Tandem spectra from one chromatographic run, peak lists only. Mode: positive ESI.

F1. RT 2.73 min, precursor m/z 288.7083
| m/z | rel. int. |
|---|---|
| 70.0696 | 26 |
| 83.0599 | 5 |
| 86.1000 | 7 |
| 93.0501 | 7 |
| 95.0649 | 14 |
| 107.0637 | 5 |
| 110.0766 | 100 |
| 111.0754 | 10 |
| 116.0745 | 44 |
| 117.0794 | 6 |
| 119.0532 | 6 |
| 138.0768 | 5 |
| 142.1087 | 5 |
| 149.1062 | 4 |
| 166.0640 | 8 |
| 172.8817 | 8 |
| 175.0676 | 5 |
| 176.0219 | 4 |
| 178.1361 | 86 |
| 179.1413 | 14 |
| 181.1184 | 7 |
| 183.1507 | 5 |
| 193.1380 | 6 |
| 205.1176 | 4 |
| 206.1322 | 13 |
| 218.1490 | 4 |
| 223.1580 | 78 |
| 224.1644 | 13 |
| 225.1668 | 6 |
| 229.1248 | 5 |
| 242.0676 | 5 |
| 251.1539 | 33 |
| 252.1535 | 5 |
| 270.1922 | 8 |

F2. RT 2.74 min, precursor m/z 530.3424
| m/z | rel. int. |
|---|---|
| 70.0710 | 9 |
| 106.9297 | 4 |
| 120.0870 | 8 |
| 127.0924 | 18 |
| 155.0845 | 27 |
| 156.0884 | 4 |
| 217.1367 | 13 |
| 218.1384 | 6 |
| 229.1586 | 100 |
| 230.1611 | 11 |
| 240.1770 | 4 |
| 245.1379 | 8 |
| 270.1506 | 6 |
| 284.1405 | 10 |
| 286.1802 | 5 |
| 302.1537 | 8 |
| 383.2350 | 11 |

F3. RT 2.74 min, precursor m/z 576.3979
| m/z | rel. int. |
|---|---|
| 95.0653 | 8 |
| 110.0751 | 34 |
| 116.0746 | 16 |
| 127.0921 | 9 |
| 138.0693 | 17 |
| 144.1031 | 9 |
| 149.0573 | 8 |
| 178.1392 | 18 |
| 183.1565 | 89 |
| 184.1618 | 7 |
| 206.1356 | 9 |
| 207.1585 | 7 |
| 211.1454 | 100 |
| 212.1476 | 15 |
| 223.1580 | 82 |
| 224.1591 | 19 |
| 229.1563 | 21 |
| 235.1263 | 7 |
| 247.1418 | 7 |
| 251.1536 | 93 |
| 252.1583 | 9 |
| 262.1227 | 9 |
| 298.8585 | 8 |
| 309.1945 | 9 |
| 325.1887 | 8 |
| 326.2078 | 54 |
| 327.2195 | 7 |
| 328.1957 | 11 |
| 336.1535 | 7 |
| 337.2179 | 10 |
| 361.2165 | 8 |
| 366.1152 | 7 |
| 371.2065 | 7 |
| 439.2851 | 17 |
| 461.2913 | 8 |
| 462.2792 | 12 |

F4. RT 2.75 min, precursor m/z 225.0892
| m/z | rel. int. |
|---|---|
| 120.0498 | 13 |
| 152.0545 | 19 |
| 153.0526 | 5 |
| 171.0511 | 4 |
| 172.0864 | 6 |
| 179.0643 | 100 |
| 180.0688 | 21 |
| 181.0749 | 7 |
| 197.0789 | 11 |
| 207.0596 | 64 |
| 208.0618 | 4 |

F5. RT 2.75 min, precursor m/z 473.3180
| m/z | rel. int. |
|---|---|
| 70.0694 | 13 |
| 120.0847 | 15 |
| 144.0802 | 9 |
| 197.1328 | 6 |
| 201.1296 | 6 |
| 204.0965 | 11 |
| 215.1422 | 6 |
| 216.1291 | 8 |
| 217.1348 | 40 |
| 218.1387 | 11 |
| 229.1576 | 100 |
| 230.1544 | 16 |
| 245.1317 | 12 |
| 246.1250 | 6 |
| 247.0502 | 18 |
| 248.0445 | 12 |
| 259.1179 | 7 |
| 263.1399 | 5 |
| 302.1403 | 5 |
| 360.1875 | 8 |
| 376.2286 | 8 |
| 407.1868 | 5 |
| 447.2274 | 7 |
| 451.2264 | 5 |

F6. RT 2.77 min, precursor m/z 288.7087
| m/z | rel. int. |
|---|---|
| 70.0684 | 6 |
| 86.1011 | 4 |
| 93.0482 | 6 |
| 95.0664 | 6 |
| 110.0767 | 100 |
| 116.0750 | 13 |
| 178.1383 | 31 |
| 179.1405 | 5 |
| 206.1319 | 10 |
| 223.1595 | 46 |
| 224.1662 | 6 |
| 233.1442 | 4 |
| 251.1548 | 20 |

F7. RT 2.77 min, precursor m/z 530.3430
| m/z | rel. int. |
|---|---|
| 127.0894 | 11 |
| 155.0861 | 33 |
| 217.1373 | 11 |
| 229.1595 | 100 |
| 230.1598 | 12 |
| 245.1331 | 8 |
| 286.1792 | 11 |
| 302.1526 | 8 |
| 383.2327 | 14 |

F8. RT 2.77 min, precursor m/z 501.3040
| m/z | rel. int. |
|---|---|
| 70.0704 | 11 |
| 120.0889 | 8 |
| 133.0675 | 12 |
| 136.0795 | 15 |
| 146.0687 | 8 |
| 155.0866 | 46 |
| 183.0906 | 8 |
| 183.1487 | 18 |
| 184.0815 | 10 |
| 184.1562 | 11 |
| 204.1392 | 9 |
| 213.0900 | 52 |
| 217.1391 | 17 |
| 224.1466 | 7 |
| 229.1035 | 26 |
| 230.1169 | 100 |
| 231.1187 | 15 |
| 233.1329 | 22 |
| 245.1253 | 12 |
| 246.1408 | 11 |
| 251.1094 | 10 |
| 252.1406 | 25 |
| 261.1286 | 38 |
| 290.1469 | 9 |
| 301.1905 | 21 |
| 302.1505 | 10 |
| 337.2281 | 33 |
| 338.2278 | 11 |
| 357.1696 | 9 |
| 365.2202 | 16 |
| 387.2057 | 13 |
| 408.1880 | 8 |
| 409.2089 | 7 |
| 415.1971 | 13 |
| 416.1981 | 8 |
| 476.2555 | 10 |

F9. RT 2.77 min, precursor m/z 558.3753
| m/z | rel. int. |
|---|---|
| 70.0715 | 9 |
| 114.0985 | 5 |
| 156.0798 | 5 |
| 167.0958 | 4 |
| 171.1512 | 7 |
| 199.1458 | 11 |
| 229.1111 | 4 |
| 245.1385 | 6 |
| 250.1270 | 5 |
| 263.1439 | 100 |
| 264.1567 | 5 |
| 315.1636 | 4 |
| 328.1382 | 5 |
| 341.1507 | 5 |
| 349.6921 | 4 |
| 360.1945 | 84 |
| 361.1971 | 13 |
| 382.1923 | 6 |
| 461.2472 | 4 |

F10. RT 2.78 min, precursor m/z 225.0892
| m/z | rel. int. |
|---|---|
| 152.0518 | 8 |
| 153.0527 | 4 |
| 162.0039 | 7 |
| 170.0648 | 5 |
| 171.0641 | 8 |
| 179.0645 | 100 |
| 180.0652 | 18 |
| 181.0775 | 12 |
| 187.1351 | 5 |
| 197.0707 | 12 |
| 207.0602 | 52 |
| 208.0586 | 14 |
| 212.0959 | 5 |

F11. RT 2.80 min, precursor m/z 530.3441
| m/z | rel. int. |
|---|---|
| 120.0853 | 5 |
| 127.0921 | 27 |
| 155.0863 | 45 |
| 217.1373 | 4 |
| 229.1602 | 100 |
| 230.1602 | 9 |
| 284.1436 | 8 |

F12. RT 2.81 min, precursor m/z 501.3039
| m/z | rel. int. |
|---|---|
| 70.0698 | 17 |
| 101.0737 | 8 |
| 120.0848 | 27 |
| 133.0653 | 20 |
| 136.0788 | 23 |
| 155.0856 | 43 |
| 183.1534 | 27 |
| 213.0883 | 59 |
| 217.1372 | 9 |
| 218.1352 | 8 |
| 230.1184 | 100 |
| 231.1230 | 9 |
| 233.1329 | 8 |
| 245.1330 | 33 |
| 246.1409 | 8 |
| 252.1365 | 26 |
| 253.1360 | 10 |
| 261.1317 | 27 |
| 269.1600 | 10 |
| 284.1569 | 8 |
| 285.2001 | 9 |
| 300.1384 | 10 |
| 301.1933 | 12 |
| 302.1516 | 10 |
| 313.1978 | 13 |
| 318.1437 | 11 |
| 329.1956 | 12 |
| 337.2236 | 24 |
| 365.2256 | 33 |
| 371.2068 | 11 |
| 377.1870 | 8 |
| 387.2027 | 11 |
| 399.2011 | 18 |
| 408.1954 | 17 |
| 430.0208 | 8 |
| 476.2619 | 13 |

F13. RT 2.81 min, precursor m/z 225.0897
| m/z | rel. int. |
|---|---|
| 128.0497 | 6 |
| 130.0554 | 6 |
| 152.0593 | 7 |
| 154.0684 | 5 |
| 170.0606 | 13 |
| 171.0578 | 15 |
| 179.0630 | 100 |
| 180.0661 | 36 |
| 197.0734 | 11 |
| 207.0590 | 53 |
| 208.0638 | 6 |
| 212.0681 | 4 |

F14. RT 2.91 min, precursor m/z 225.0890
| m/z | rel. int. |
|---|---|
| 129.0514 | 4 |
| 152.0494 | 9 |
| 153.0570 | 7 |
| 170.0607 | 7 |
| 179.0648 | 100 |
| 180.0637 | 20 |
| 197.0755 | 7 |
| 207.0577 | 26 |
| 208.0707 | 5 |

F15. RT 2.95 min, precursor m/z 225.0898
| m/z | rel. int. |
|---|---|
| 152.0512 | 6 |
| 171.0569 | 8 |
| 179.0635 | 100 |
| 180.0669 | 21 |
| 181.0750 | 6 |
| 197.0775 | 9 |
| 206.0692 | 4 |
| 207.0594 | 38 |
| 208.0629 | 11 |

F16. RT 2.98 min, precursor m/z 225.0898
| m/z | rel. int. |
|---|---|
| 128.0527 | 4 |
| 143.0719 | 4 |
| 152.0513 | 14 |
| 153.0554 | 6 |
| 170.0623 | 7 |
| 171.0584 | 8 |
| 179.0655 | 100 |
| 179.1477 | 5 |
| 180.0676 | 12 |
| 197.0725 | 8 |
| 207.0604 | 40 |
| 208.0566 | 10 |

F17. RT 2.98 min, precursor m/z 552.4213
| m/z | rel. int. |
|---|---|
| 70.0676 | 9 |
| 98.0653 | 5 |
| 126.0522 | 5 |
| 179.0538 | 4 |
| 183.1500 | 18 |
| 211.1477 | 47 |
| 212.1513 | 15 |
| 229.1600 | 100 |
| 230.1618 | 10 |
| 231.1553 | 5 |
| 296.2415 | 4 |
| 306.2216 | 7 |
| 324.2268 | 11 |
| 337.7681 | 6 |
| 342.2462 | 5 |
| 387.2430 | 5 |
| 390.1459 | 4 |
| 439.2967 | 5 |

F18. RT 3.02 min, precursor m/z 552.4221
| m/z | rel. int. |
|---|---|
| 86.1000 | 9 |
| 147.0877 | 7 |
| 155.1578 | 4 |
| 167.1558 | 5 |
| 183.1516 | 48 |
| 184.1547 | 14 |
| 185.0921 | 7 |
| 211.1515 | 70 |
| 212.1473 | 13 |
| 229.1580 | 100 |
| 230.1575 | 41 |
| 236.0956 | 5 |
| 251.2074 | 6 |
| 255.1752 | 4 |
| 269.1077 | 4 |
| 274.0625 | 5 |
| 290.0762 | 5 |
| 306.2126 | 12 |
| 308.2097 | 5 |
| 321.6703 | 5 |
| 324.2312 | 12 |
| 325.2356 | 7 |
| 326.1584 | 5 |
| 333.1111 | 7 |
| 393.2885 | 8 |
| 439.2974 | 11 |
| 440.3000 | 9 |
| 446.3259 | 5 |
| 487.1750 | 4 |
| 552.4148 | 4 |

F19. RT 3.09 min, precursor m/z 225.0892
| m/z | rel. int. |
|---|---|
| 152.0512 | 5 |
| 153.0494 | 5 |
| 179.0660 | 100 |
| 180.0661 | 15 |
| 197.0793 | 4 |
| 207.0602 | 28 |

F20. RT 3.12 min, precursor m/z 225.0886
| m/z | rel. int. |
|---|---|
| 152.0512 | 6 |
| 171.0582 | 10 |
| 179.0636 | 100 |
| 180.0650 | 15 |
| 181.0869 | 5 |
| 207.0587 | 26 |
| 208.0600 | 8 |

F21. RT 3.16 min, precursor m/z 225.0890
| m/z | rel. int. |
|---|---|
| 152.0526 | 13 |
| 153.0524 | 5 |
| 170.0691 | 4 |
| 171.0636 | 5 |
| 179.0652 | 100 |
| 180.0678 | 11 |
| 197.0845 | 4 |
| 207.0612 | 26 |

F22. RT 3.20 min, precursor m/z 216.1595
| m/z | rel. int. |
|---|---|
| 115.0608 | 4 |
| 120.0502 | 11 |
| 130.0747 | 9 |
| 131.0753 | 7 |
| 145.0500 | 5 |
| 150.0399 | 5 |
| 158.0613 | 5 |
| 159.0717 | 100 |
| 160.0753 | 17 |
| 161.0727 | 4 |
| 172.0767 | 17 |
| 173.0853 | 19 |
| 177.0471 | 6 |
| 189.0939 | 7 |

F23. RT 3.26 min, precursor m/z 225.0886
| m/z | rel. int. |
|---|---|
| 152.0531 | 11 |
| 153.0504 | 6 |
| 179.0651 | 100 |
| 180.0674 | 17 |
| 207.0592 | 32 |

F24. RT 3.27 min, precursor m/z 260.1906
| m/z | rel. int. |
|---|---|
| 104.0561 | 22 |
| 119.0744 | 20 |
| 134.0623 | 16 |
| 146.0690 | 17 |
| 147.0722 | 27 |
| 159.0727 | 35 |
| 162.0612 | 23 |
| 163.0608 | 22 |
| 172.0786 | 17 |
| 174.0659 | 20 |
| 175.0636 | 100 |
| 176.0647 | 21 |
| 179.0630 | 17 |
| 184.0702 | 29 |
| 186.0708 | 23 |
| 188.0797 | 46 |
| 200.0649 | 21 |
| 216.1163 | 18 |
| 241.1469 | 16 |

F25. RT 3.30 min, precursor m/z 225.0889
| m/z | rel. int. |
|---|---|
| 152.0539 | 6 |
| 171.0584 | 4 |
| 179.0639 | 100 |
| 180.0684 | 13 |
| 197.0737 | 5 |
| 207.0606 | 31 |
| 208.0637 | 4 |

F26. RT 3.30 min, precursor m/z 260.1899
| m/z | rel. int. |
|---|---|
| 146.0652 | 14 |
| 147.0714 | 17 |
| 158.0645 | 11 |
| 159.0710 | 22 |
| 160.0843 | 5 |
| 162.0610 | 11 |
| 172.0807 | 10 |
| 175.0647 | 100 |
| 176.0753 | 7 |
| 179.0629 | 10 |
| 184.0787 | 9 |
| 185.0920 | 5 |
| 186.0940 | 20 |
| 187.1006 | 5 |
| 188.0740 | 26 |
| 200.1098 | 6 |
| 202.0984 | 6 |
| 212.1149 | 7 |
| 232.1649 | 7 |
| 258.1861 | 19 |

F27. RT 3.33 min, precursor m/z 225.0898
| m/z | rel. int. |
|---|---|
| 152.0534 | 9 |
| 153.0489 | 5 |
| 179.0653 | 100 |
| 180.0668 | 14 |
| 207.0601 | 35 |
| 208.0624 | 6 |

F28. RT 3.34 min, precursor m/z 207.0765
| m/z | rel. int. |
|---|---|
| 130.0450 | 10 |
| 146.0610 | 5 |
| 152.0475 | 12 |
| 153.0527 | 11 |
| 179.0649 | 100 |
| 180.0675 | 25 |
| 182.0518 | 8 |
| 190.0325 | 8 |
| 197.0734 | 8 |
| 199.0649 | 6 |

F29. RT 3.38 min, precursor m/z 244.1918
| m/z | rel. int. |
|---|---|
| 105.0333 | 10 |
| 130.0698 | 9 |
| 144.0495 | 10 |
| 145.0534 | 8 |
| 158.0732 | 18 |
| 159.0692 | 100 |
| 160.0806 | 28 |
| 161.0802 | 10 |
| 162.0443 | 11 |
| 168.0878 | 8 |
| 172.0818 | 42 |
| 173.0885 | 9 |
| 174.1073 | 7 |
| 176.0810 | 9 |
| 183.0850 | 8 |
| 184.0762 | 40 |
| 197.0821 | 11 |
| 200.0822 | 13 |
| 216.1062 | 8 |
| 242.1596 | 26 |

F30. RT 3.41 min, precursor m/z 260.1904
| m/z | rel. int. |
|---|---|
| 133.0601 | 5 |
| 146.0719 | 6 |
| 147.0741 | 11 |
| 148.0749 | 10 |
| 158.0609 | 9 |
| 159.0730 | 12 |
| 160.0788 | 5 |
| 162.0592 | 9 |
| 172.0813 | 7 |
| 175.0672 | 100 |
| 176.0722 | 23 |
| 180.0875 | 6 |
| 186.0835 | 7 |
| 188.0760 | 29 |
| 189.0873 | 6 |
| 235.0873 | 6 |
| 242.1569 | 5 |
| 258.1878 | 14 |

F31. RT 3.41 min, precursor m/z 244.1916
| m/z | rel. int. |
|---|---|
| 97.0455 | 13 |
| 115.9510 | 7 |
| 120.0498 | 13 |
| 144.0878 | 13 |
| 146.0609 | 9 |
| 156.0559 | 8 |
| 158.0490 | 18 |
| 159.0727 | 100 |
| 160.0799 | 14 |
| 161.0803 | 11 |
| 169.0894 | 7 |
| 172.0780 | 38 |
| 173.0464 | 7 |
| 184.0787 | 40 |
| 185.0858 | 12 |
| 186.0783 | 8 |
| 195.0740 | 10 |
| 199.0918 | 9 |
| 202.1977 | 7 |
| 212.1330 | 8 |
| 242.1569 | 32 |

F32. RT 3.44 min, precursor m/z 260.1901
| m/z | rel. int. |
|---|---|
| 129.0690 | 4 |
| 144.0806 | 6 |
| 146.0663 | 19 |
| 147.0705 | 29 |
| 158.0690 | 8 |
| 159.0749 | 25 |
| 164.0553 | 4 |
| 172.0823 | 6 |
| 175.0666 | 100 |
| 176.0679 | 17 |
| 177.0726 | 4 |
| 186.0685 | 12 |
| 188.0763 | 27 |
| 189.0895 | 4 |
| 193.9189 | 9 |
| 198.1042 | 5 |
| 200.1099 | 7 |
| 214.1623 | 5 |
| 258.1648 | 11 |

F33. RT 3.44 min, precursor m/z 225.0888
| m/z | rel. int. |
|---|---|
| 151.0410 | 10 |
| 152.0527 | 39 |
| 153.0517 | 6 |
| 168.0801 | 7 |
| 178.0579 | 6 |
| 179.0654 | 100 |
| 179.1739 | 6 |
| 180.0686 | 25 |
| 182.0865 | 11 |
| 184.0771 | 39 |
| 185.0933 | 9 |
| 195.0656 | 9 |
| 197.0758 | 19 |
| 207.0602 | 51 |
| 208.0610 | 8 |

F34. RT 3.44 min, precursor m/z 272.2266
| m/z | rel. int. |
|---|---|
| 100.0831 | 24 |
| 134.0623 | 17 |
| 147.0722 | 20 |
| 159.0761 | 74 |
| 172.0852 | 39 |
| 175.0681 | 23 |
| 184.0823 | 86 |
| 185.0848 | 41 |
| 186.0994 | 18 |
| 199.9747 | 16 |
| 210.2439 | 15 |
| 225.1483 | 19 |
| 270.1882 | 100 |

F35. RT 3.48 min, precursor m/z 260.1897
| m/z | rel. int. |
|---|---|
| 91.0568 | 6 |
| 130.0775 | 4 |
| 146.0638 | 9 |
| 147.0704 | 21 |
| 158.0636 | 9 |
| 159.0711 | 38 |
| 162.0611 | 7 |
| 172.0785 | 21 |
| 174.0574 | 7 |
| 175.0677 | 100 |
| 176.0657 | 7 |
| 186.0681 | 6 |
| 187.0819 | 6 |
| 188.0763 | 26 |
| 189.0867 | 11 |
| 194.9765 | 6 |
| 203.0965 | 4 |
| 218.7574 | 9 |
| 228.1519 | 6 |
| 258.1885 | 13 |

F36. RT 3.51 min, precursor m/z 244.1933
| m/z | rel. int. |
|---|---|
| 130.0731 | 13 |
| 146.0689 | 6 |
| 158.0625 | 7 |
| 159.0711 | 100 |
| 160.0761 | 29 |
| 168.0883 | 12 |
| 172.0859 | 18 |
| 173.0956 | 8 |
| 175.0680 | 10 |
| 176.0815 | 7 |
| 184.0794 | 42 |
| 185.0903 | 10 |
| 186.0947 | 5 |
| 198.1041 | 6 |
| 203.0965 | 5 |
| 242.1588 | 40 |

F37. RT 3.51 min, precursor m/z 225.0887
| m/z | rel. int. |
|---|---|
| 116.0680 | 8 |
| 141.9614 | 5 |
| 152.0531 | 13 |
| 171.0598 | 5 |
| 179.0639 | 100 |
| 180.0650 | 9 |
| 207.0613 | 31 |
| 208.0590 | 19 |

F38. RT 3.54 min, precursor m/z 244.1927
| m/z | rel. int. |
|---|---|
| 115.9856 | 5 |
| 145.0579 | 6 |
| 159.0717 | 100 |
| 160.0799 | 23 |
| 163.1258 | 6 |
| 171.1849 | 6 |
| 172.0797 | 47 |
| 173.0826 | 22 |
| 174.0845 | 5 |
| 175.0665 | 7 |
| 184.0788 | 24 |
| 185.0838 | 7 |
| 186.0776 | 5 |
| 198.0952 | 6 |
| 201.0849 | 8 |
| 242.1672 | 11 |

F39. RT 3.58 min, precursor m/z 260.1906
| m/z | rel. int. |
|---|---|
| 104.0497 | 5 |
| 118.0750 | 4 |
| 120.0502 | 5 |
| 146.0672 | 16 |
| 147.0744 | 18 |
| 148.0789 | 5 |
| 159.0733 | 28 |
| 160.0767 | 4 |
| 162.0618 | 9 |
| 172.0779 | 10 |
| 175.0659 | 100 |
| 176.0656 | 4 |
| 186.0951 | 18 |
| 187.1008 | 13 |
| 188.0771 | 26 |
| 189.0810 | 4 |
| 198.0953 | 5 |
| 258.1899 | 14 |

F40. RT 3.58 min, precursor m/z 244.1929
| m/z | rel. int. |
|---|---|
| 132.0478 | 7 |
| 145.0666 | 6 |
| 159.0724 | 100 |
| 160.0778 | 6 |
| 161.0808 | 7 |
| 163.0689 | 5 |
| 168.0802 | 6 |
| 171.9950 | 5 |
| 172.0786 | 42 |
| 174.0912 | 5 |
| 175.0681 | 6 |
| 184.0794 | 6 |
| 185.0877 | 6 |
| 186.0846 | 7 |
| 196.1176 | 5 |
| 242.1611 | 21 |

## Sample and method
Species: Pseudomonas aeruginosa
Mass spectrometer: microTOF LC
Preparation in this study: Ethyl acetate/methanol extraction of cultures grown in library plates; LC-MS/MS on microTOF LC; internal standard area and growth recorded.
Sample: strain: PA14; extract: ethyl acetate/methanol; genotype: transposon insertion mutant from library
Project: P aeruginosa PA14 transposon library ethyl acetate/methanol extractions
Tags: proteomics
